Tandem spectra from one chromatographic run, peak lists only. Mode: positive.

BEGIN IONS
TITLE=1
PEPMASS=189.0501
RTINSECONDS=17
146.043 999
124.039 447
146.012 341
143.971 306
95.080 294
100.926 282
100.933 270
115.055 247
95.074 200
95.086 188
100.939 141
124.110 141
END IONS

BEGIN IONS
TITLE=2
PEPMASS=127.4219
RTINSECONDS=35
125.095 999
END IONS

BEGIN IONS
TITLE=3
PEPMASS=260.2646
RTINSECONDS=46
127.042 999
127.049 992
127.035 605
217.056 584
173.061 496
127.056 469
217.066 469
173.052 455
127.020 408
133.023 401
99.040 374
127.027 374
157.997 367
145.032 353
139.052 333
165.035 333
165.027 326
217.047 326
END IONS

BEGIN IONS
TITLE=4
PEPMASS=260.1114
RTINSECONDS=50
97.969 999
97.975 874
105.070 635
127.020 552
97.962 541
105.038 531
105.064 500
189.046 468
97.981 427
105.031 427
127.027 427
178.059 427
125.045 395
178.068 395
125.038 385
119.033 375
123.044 364
144.085 364
END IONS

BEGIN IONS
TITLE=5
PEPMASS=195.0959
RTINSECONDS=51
95.049 999
95.043 944
95.055 736
105.070 571
97.022 472
105.064 450
105.077 439
95.036 428
111.044 428
95.061 406
97.065 384
108.053 351
115.048 351
122.066 351
110.009 340
154.063 340
97.015 329
122.073 329
END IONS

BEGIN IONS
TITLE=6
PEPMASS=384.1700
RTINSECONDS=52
169.049 999
162.054 845
112.077 826
117.046 711
142.079 692
155.074 692
250.045 653
123.072 634
121.065 615
185.985 615
191.007 615
132.095 577
147.127 577
107.085 557
189.046 519
316.140 519
164.106 500
168.942 500
END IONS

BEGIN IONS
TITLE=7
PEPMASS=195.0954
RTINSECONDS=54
95.043 999
107.045 948
95.036 833
107.039 781
105.070 730
95.049 692
107.052 653
109.019 551
95.030 512
105.064 512
103.043 500
123.100 487
105.077 474
118.037 435
124.046 423
109.026 410
110.043 410
109.012 397
END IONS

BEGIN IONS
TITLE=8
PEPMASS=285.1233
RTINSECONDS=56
171.037 999
189.046 738
95.049 351
191.051 347
95.055 266
131.082 266
104.057 257
95.043 216
105.064 198
153.095 194
121.058 185
109.059 166
107.045 162
200.047 149
109.099 144
161.998 144
190.043 140
105.083 135
END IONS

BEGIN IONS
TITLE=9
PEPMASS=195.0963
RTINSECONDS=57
95.049 999
95.043 885
95.055 663
115.055 621
121.058 564
107.045 549
115.048 549
116.059 542
121.065 542
116.052 471
95.036 457
107.078 435
97.059 400
107.039 400
116.066 392
107.052 385
103.055 371
107.085 357
END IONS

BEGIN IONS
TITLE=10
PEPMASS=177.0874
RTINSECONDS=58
115.055 999
116.059 514
117.073 470
105.044 463
107.045 434
105.064 413
103.049 384
133.053 297
155.969 253
96.086 246
102.052 239
145.055 239
END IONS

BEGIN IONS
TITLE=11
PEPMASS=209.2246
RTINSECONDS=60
95.049 999
95.043 958
105.070 739
111.038 607
95.055 500
97.028 467
95.036 409
97.059 409
97.065 400
103.049 367
97.034 347
116.066 339
119.054 339
119.082 339
97.022 330
117.067 293
115.055 281
123.086 264
END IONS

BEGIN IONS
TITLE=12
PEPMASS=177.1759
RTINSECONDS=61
116.059 999
115.055 954
121.030 939
106.069 835
116.052 820
115.048 805
116.066 775
106.075 760
121.023 760
95.055 701
95.049 686
105.070 641
137.105 581
105.064 552
95.018 537
121.037 537
117.025 507
137.112 507
END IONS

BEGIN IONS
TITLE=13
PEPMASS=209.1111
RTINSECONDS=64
105.064 999
105.070 879
105.057 712
119.047 564
130.066 546
130.073 537
95.049 527
95.043 518
120.047 462
115.048 435
119.040 426
135.082 426
105.077 407
120.054 407
130.059 379
135.075 379
131.082 361
115.041 351
END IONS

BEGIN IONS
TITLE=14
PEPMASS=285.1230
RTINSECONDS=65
189.054 999
189.046 955
171.037 758
171.028 679
189.063 550
171.045 501
189.037 449
171.020 316
95.049 301
95.043 267
147.042 260
106.069 238
106.075 227
105.064 219
147.035 219
95.080 212
190.051 208
95.055 197
END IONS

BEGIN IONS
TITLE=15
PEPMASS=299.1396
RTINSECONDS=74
151.082 999
157.089 999
95.086 950
108.060 877
157.097 804
151.074 779
108.053 755
115.076 755
136.036 731
108.086 707
111.078 707
151.090 707
193.084 707
95.092 682
109.099 682
130.073 682
143.111 682
109.105 658
END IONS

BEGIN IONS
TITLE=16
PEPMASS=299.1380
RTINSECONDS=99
131.089 999
131.096 901
108.093 823
100.964 764
131.082 764
132.095 685
163.107 666
234.079 646
178.059 627
108.086 588
134.109 588
132.102 568
108.099 548
116.998 529
137.082 529
163.099 509
185.085 509
100.958 490
END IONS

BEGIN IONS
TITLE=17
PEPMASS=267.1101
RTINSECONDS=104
110.069 999
178.127 623
100.111 529
100.117 381
100.105 354
108.053 255
105.064 211
131.089 211
97.065 202
97.072 184
107.091 175
102.129 166
113.000 161
109.012 157
124.989 157
234.099 157
142.997 152
133.067 148
END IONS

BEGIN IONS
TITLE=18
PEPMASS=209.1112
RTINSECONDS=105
95.049 999
95.043 983
105.070 775
109.065 743
105.064 689
99.040 635
115.055 581
109.059 573
95.036 542
95.055 542
99.034 527
97.065 496
105.077 496
147.073 465
103.043 449
115.048 449
103.049 441
97.059 418
END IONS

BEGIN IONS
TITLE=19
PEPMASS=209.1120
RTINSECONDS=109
105.064 999
103.049 898
107.045 558
119.047 536
115.055 384
117.067 384
123.065 376
109.059 369
116.059 369
108.046 268
104.064 261
99.078 239
108.086 232
99.072 217
128.096 217
97.022 203
131.038 203
129.061 195
END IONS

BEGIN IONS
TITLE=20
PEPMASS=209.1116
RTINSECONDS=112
95.049 999
95.043 958
99.040 853
99.046 798
103.049 715
103.055 659
105.070 624
99.034 603
105.064 597
104.057 555
95.055 527
99.053 513
103.043 486
116.066 465
95.036 451
116.059 430
104.064 416
116.072 416
END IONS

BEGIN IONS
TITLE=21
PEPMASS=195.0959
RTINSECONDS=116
97.065 999
97.059 914
95.092 573
97.072 548
95.086 524
97.053 463
105.070 463
105.077 451
109.065 451
151.113 426
98.044 390
109.059 390
103.049 378
112.030 378
115.048 366
154.071 366
103.043 353
117.094 353
END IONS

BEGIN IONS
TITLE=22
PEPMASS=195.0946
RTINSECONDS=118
95.080 999
107.045 929
154.063 844
154.071 830
95.086 802
115.048 802
105.070 774
105.077 760
107.052 661
95.074 619
154.055 619
154.079 563
107.039 549
124.103 549
115.041 535
193.146 535
115.055 520
124.095 520
END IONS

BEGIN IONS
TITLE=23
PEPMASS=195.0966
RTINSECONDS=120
107.045 999
115.048 774
133.074 661
95.049 605
116.059 591
96.073 563
144.054 506
121.086 464
96.067 450
105.070 422
95.043 380
95.055 380
107.085 380
96.110 352
115.028 352
96.079 338
127.070 338
98.063 310
END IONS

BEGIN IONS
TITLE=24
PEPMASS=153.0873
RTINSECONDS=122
135.089 999
135.082 757
135.097 636
125.095 363
END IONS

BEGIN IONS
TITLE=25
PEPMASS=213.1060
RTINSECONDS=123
95.049 999
95.043 779
95.055 772
105.070 641
105.064 572
105.044 551
105.038 441
95.036 407
105.077 358
95.061 344
105.051 344
105.057 331
107.045 331
107.052 324
110.096 282
145.055 248
116.065 227
107.039 220
END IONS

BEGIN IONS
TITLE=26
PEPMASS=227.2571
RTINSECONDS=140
95.049 999
95.043 869
95.055 596
97.053 490
97.059 484
95.036 403
97.047 341
99.046 335
99.040 310
105.044 292
107.045 292
97.065 285
107.039 285
136.051 285
108.053 279
115.055 279
97.040 273
115.048 267
END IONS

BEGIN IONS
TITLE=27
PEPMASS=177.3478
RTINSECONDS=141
115.055 999
131.053 416
95.049 402
103.049 402
95.043 395
103.075 361
106.075 270
117.053 264
121.065 250
105.038 229
107.045 229
118.044 229
130.059 229
131.031 222
106.056 215
132.043 215
95.055 201
119.047 194
END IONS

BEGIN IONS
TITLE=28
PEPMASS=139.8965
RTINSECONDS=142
126.084 999
126.077 791
126.091 416
END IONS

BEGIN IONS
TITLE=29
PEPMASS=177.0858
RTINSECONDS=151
105.070 999
115.055 644
106.029 526
95.049 460
144.054 421
107.045 408
116.072 355
95.043 342
107.111 329
108.046 329
115.096 315
95.055 302
END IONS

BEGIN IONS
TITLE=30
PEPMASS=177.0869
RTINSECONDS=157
115.055 999
95.049 958
133.067 856
95.043 816
107.045 652
95.055 571
116.059 489
130.051 489
117.060 469
169.049 449
121.058 408
95.036 347
END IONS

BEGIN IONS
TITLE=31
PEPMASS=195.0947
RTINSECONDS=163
95.049 999
95.043 840
95.055 573
103.055 426
116.059 402
95.036 329
105.064 292
108.033 292
119.040 231
END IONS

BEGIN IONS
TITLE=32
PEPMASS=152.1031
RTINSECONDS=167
95.049 999
95.055 892
121.065 856
121.058 606
121.072 535
95.043 464
95.061 428
125.095 428
END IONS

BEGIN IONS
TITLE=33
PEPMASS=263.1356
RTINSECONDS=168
105.064 999
107.045 764
129.068 764
107.085 744
105.070 705
107.078 685
144.054 646
135.038 627
123.079 607
192.996 607
105.057 588
135.045 588
200.091 588
142.974 568
103.043 548
107.039 548
117.067 548
151.950 548
END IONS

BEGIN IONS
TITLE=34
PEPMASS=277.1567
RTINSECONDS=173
189.054 999
171.037 442
149.013 256
117.067 193
190.051 182
118.936 172
147.112 137
137.060 133
166.032 119
173.019 119
148.107 112
128.060 105
95.086 102
109.065 102
124.981 102
163.058 102
END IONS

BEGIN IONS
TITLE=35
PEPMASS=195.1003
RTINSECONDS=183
136.095 999
135.030 775
115.055 734
115.076 714
109.052 693
103.049 652
129.054 652
139.060 591
99.053 550
131.024 510
99.059 449
105.070 408
95.049 387
96.048 367
147.050 367
95.043 347
96.054 326
END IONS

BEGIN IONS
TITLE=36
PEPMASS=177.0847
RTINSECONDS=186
118.051 999
134.117 880
107.052 833
128.060 833
149.052 833
133.060 642
152.075 571
115.028 547
129.068 476
125.109 380
END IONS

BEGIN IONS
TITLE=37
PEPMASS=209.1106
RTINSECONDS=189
103.055 999
96.086 963
96.079 799
103.062 708
103.049 672
109.065 618
139.037 618
95.049 599
96.092 599
97.059 599
189.054 599
104.057 581
105.070 563
121.058 563
163.075 563
115.048 545
115.055 527
139.030 527
END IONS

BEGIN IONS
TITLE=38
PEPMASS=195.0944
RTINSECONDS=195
109.065 999
107.026 866
115.048 821
105.057 777
107.032 777
109.059 777
107.039 755
95.043 710
98.945 710
105.064 688
116.059 666
98.063 644
98.952 644
112.023 644
154.071 644
107.019 621
109.072 621
152.067 621
END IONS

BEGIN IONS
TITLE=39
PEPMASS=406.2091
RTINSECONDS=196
162.087 999
162.095 864
135.075 817
135.082 739
105.057 672
105.064 653
161.086 643
180.090 615
162.079 586
135.067 577
107.045 567
152.099 567
150.092 528
152.091 500
150.085 490
159.077 490
161.094 480
95.049 471
END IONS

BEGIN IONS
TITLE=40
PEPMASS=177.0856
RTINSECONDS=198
105.070 999
133.060 411
107.078 333
129.068 322
116.059 311
106.036 289
106.069 278
119.047 278
95.030 266
114.083 266
95.036 233
113.095 189
END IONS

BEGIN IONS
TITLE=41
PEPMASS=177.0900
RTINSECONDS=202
115.001 999
107.085 864
104.051 837
108.046 810
132.058 702
105.044 648
130.102 648
117.080 540
144.047 486
115.048 432
END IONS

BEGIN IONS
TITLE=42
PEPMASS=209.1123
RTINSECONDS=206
107.085 999
133.009 999
105.070 570
109.065 570
103.055 462
123.114 446
149.044 429
107.039 388
125.095 388
148.045 371
125.109 347
169.032 339
156.080 314
119.047 305
133.096 305
113.061 289
146.028 289
109.085 272
END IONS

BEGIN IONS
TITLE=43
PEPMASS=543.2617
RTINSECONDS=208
543.258 999
411.655 605
411.758 605
109.065 416
411.681 367
135.075 351
109.059 335
135.082 313
113.048 248
283.139 248
177.086 232
109.072 227
113.054 221
125.095 221
134.065 221
135.067 221
390.279 221
165.068 216
END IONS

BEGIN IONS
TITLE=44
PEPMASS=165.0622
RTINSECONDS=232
120.082 999
118.992 892
120.075 820
118.998 714
120.089 606
118.985 464
106.042 285
119.005 285
END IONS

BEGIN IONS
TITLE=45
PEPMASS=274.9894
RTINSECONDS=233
119.068 999
119.075 965
119.061 567
119.082 514
165.068 354
165.060 286
165.076 252
165.051 218
119.089 204
118.065 189
119.054 189
118.058 179
143.073 179
118.072 175
151.059 160
165.043 155
130.944 150
231.000 150
END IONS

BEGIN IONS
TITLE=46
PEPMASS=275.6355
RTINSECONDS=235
149.013 999
129.068 377
135.112 377
161.061 368
158.973 349
172.168 339
128.996 292
180.082 292
189.063 292
258.041 283
104.966 245
171.036 245
143.080 236
156.048 236
165.043 236
117.060 226
149.059 226
165.991 226
END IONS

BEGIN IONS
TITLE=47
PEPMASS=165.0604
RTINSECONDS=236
105.070 999
105.064 896
105.077 482
105.057 379
END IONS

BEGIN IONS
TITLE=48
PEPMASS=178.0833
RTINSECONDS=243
95.049 999
111.064 999
95.043 967
132.073 967
115.048 806
105.064 677
115.983 580
95.055 516
END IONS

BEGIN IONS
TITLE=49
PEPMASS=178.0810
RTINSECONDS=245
118.065 999
117.060 590
115.048 515
145.100 469
106.062 394
132.043 379
130.051 363
123.029 272
100.079 242
100.073 212
END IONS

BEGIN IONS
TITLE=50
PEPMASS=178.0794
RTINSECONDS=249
117.053 999
130.066 487
115.055 414
111.078 366
95.049 353
104.051 341
116.045 329
95.043 231
143.057 219
95.055 207
END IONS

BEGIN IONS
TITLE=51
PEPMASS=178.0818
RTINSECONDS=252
165.043 999
130.066 937
117.053 874
126.091 812
105.070 718
122.066 562
107.947 468
120.082 375
155.945 375
END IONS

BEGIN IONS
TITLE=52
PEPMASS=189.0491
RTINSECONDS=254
147.042 999
115.055 536
105.070 452
102.046 315
121.961 315
146.028 284
114.083 210
133.060 168
155.881 168
158.093 168
98.952 137
END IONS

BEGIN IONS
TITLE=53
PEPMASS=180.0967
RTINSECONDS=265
102.129 999
98.958 599
106.016 599
115.048 454
98.964 436
101.949 400
116.977 381
98.952 345
END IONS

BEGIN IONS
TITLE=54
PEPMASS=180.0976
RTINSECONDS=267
102.123 999
119.082 740
112.050 462
154.094 444
END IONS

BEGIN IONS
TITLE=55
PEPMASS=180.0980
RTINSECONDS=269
102.123 999
103.049 443
114.946 430
151.043 266
END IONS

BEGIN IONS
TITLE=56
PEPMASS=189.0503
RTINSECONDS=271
147.042 999
146.028 307
148.107 137
121.030 120
143.879 100
105.057 95
115.055 95
END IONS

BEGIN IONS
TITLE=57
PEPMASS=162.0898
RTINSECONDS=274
137.038 999
137.030 960
137.023 461
155.881 461
137.045 346
END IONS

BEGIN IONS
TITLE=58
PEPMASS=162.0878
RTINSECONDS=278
115.048 999
115.055 999
103.055 705
103.049 470
103.062 441
115.041 411
115.062 382
155.945 353
END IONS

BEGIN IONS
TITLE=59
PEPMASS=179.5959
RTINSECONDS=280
118.065 999
117.053 787
106.062 674
110.056 450
103.068 400
97.078 362
113.968 350
102.001 325
131.075 312
105.064 300
107.078 300
97.072 262
116.963 262
97.084 237
124.046 212
END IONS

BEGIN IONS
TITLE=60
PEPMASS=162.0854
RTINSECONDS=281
100.098 999
125.059 705
100.105 676
96.042 646
100.092 617
125.052 470
125.067 470
96.036 411
96.048 411
100.111 264
156.096 235
END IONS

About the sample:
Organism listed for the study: Fungi
MS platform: micrOTOF
Preparation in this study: Crude extracts of fungal pure cultures analysed by UPLC-HR-ESI-MS/MS on a micrOTOF instrument.
This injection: material: crude extract of pure culture; method: UPLC-HR-ESI-MS/MS micrOTOF; setting: root endosphere of plants, Europe
Title: Metabolomics-based chemotaxonomy of root endophytic fungi - UPLC-HR-ESI-MS/MS dataset
Keywords: Endophytes, Fungi
Accession: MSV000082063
